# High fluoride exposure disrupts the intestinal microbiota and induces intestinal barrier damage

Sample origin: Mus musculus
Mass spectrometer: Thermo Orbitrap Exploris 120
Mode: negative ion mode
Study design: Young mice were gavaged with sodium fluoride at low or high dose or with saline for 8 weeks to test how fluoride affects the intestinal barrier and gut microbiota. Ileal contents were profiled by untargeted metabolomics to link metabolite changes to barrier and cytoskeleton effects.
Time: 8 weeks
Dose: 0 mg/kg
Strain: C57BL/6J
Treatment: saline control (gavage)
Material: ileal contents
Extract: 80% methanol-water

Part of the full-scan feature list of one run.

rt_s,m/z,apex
190,308.1165,5.9e5
190,357.0952,5.8e5
190,572.1773,5.8e5
190,280.0857,3.9e5
190,128.0350,1.8e6
190,295.1060,7.4e5
190,187.0607,5.5e5
190,358.0458,4.8e5
190,246.0980,4.0e5
191,224.0560,7.8e5
191,421.1126,6.6e5
191,521.1444,3.9e5
191,337.1497,1.9e6
191,329.0297,7.9e5
191,198.9359,3.8e5
191,261.0068,3.1e6
191,360.1112,9.5e5
191,371.0972,5.7e5
191,275.0225,2.8e6
192,284.1609,1.1e6
192,146.9383,4.9e5
192,443.1914,4.4e5
192,193.0349,4.2e5
192,158.0819,1.2e6
192,190.9280,1.1e6
192,229.1553,7.4e5
193,235.9256,9.8e5
193,234.0801,6.8e5
193,260.1136,5.9e5
193,228.0873,4.1e5
193,75.0086,1.4e6
193,279.1005,4.2e5
193,197.8076,1.8e6
193,463.1494,1.8e6
193,195.8105,1.4e6
193,248.0593,1.4e6
193,313.1286,4.8e5
194,324.0718,2.3e6
194,350.8949,1.8e6
194,258.9913,1.1e6
194,148.0435,7.5e5
194,315.9263,7.3e5
194,354.8887,6.5e5
194,253.0496,5.8e5
194,427.0812,5.5e5
194,258.0416,5.3e5
194,335.9839,5.0e5
194,702.3304,1.0e6
194,142.0506,7.9e5
194,313.0526,4.5e5
195,188.0350,9.1e5
195,307.0934,3.9e5
195,342.1661,3.9e5
195,337.1498,1.9e6
196,160.8417,1.5e6
196,162.8387,1.4e6
196,425.0749,1.2e6
196,189.8577,7.0e5
196,164.8357,4.7e5
196,187.8607,1.1e6
196,312.0719,6.8e5
197,323.1453,1.1e6
197,284.0262,7.3e5
197,315.0955,8.9e5
197,275.1033,6.5e5
197,393.0380,6.1e5
197,356.1088,5.9e5
197,296.1266,5.2e5
197,609.2168,5.0e5
197,329.0903,4.0e5
197,641.1530,3.8e5
198,277.0858,8.4e5
198,128.0351,8.3e5
198,189.1128,5.8e5
198,522.2084,5.0e5
198,249.0334,4.4e5
198,278.1062,9.4e5
198,295.0963,8.0e5
198,226.0716,6.8e5
198,182.0819,4.4e5
198,425.1415,3.9e5
198,242.0488,3.0e6
198,316.1297,1.0e6
198,408.1687,4.2e5
199,172.9910,1.8e6
199,252.0873,1.4e6
199,258.0437,6.9e5
199,338.0908,6.0e5
199,289.0712,2.1e6
200,243.1709,5.3e5
200,342.1660,4.1e5
200,523.1660,2.1e6
200,137.0241,1.6e6
200,220.0645,9.9e5
200,274.1290,8.7e5
200,303.0174,5.1e5
200,513.1374,4.2e5
200,461.1670,4.1e5
201,248.0957,1.3e6
201,212.0924,9.9e5
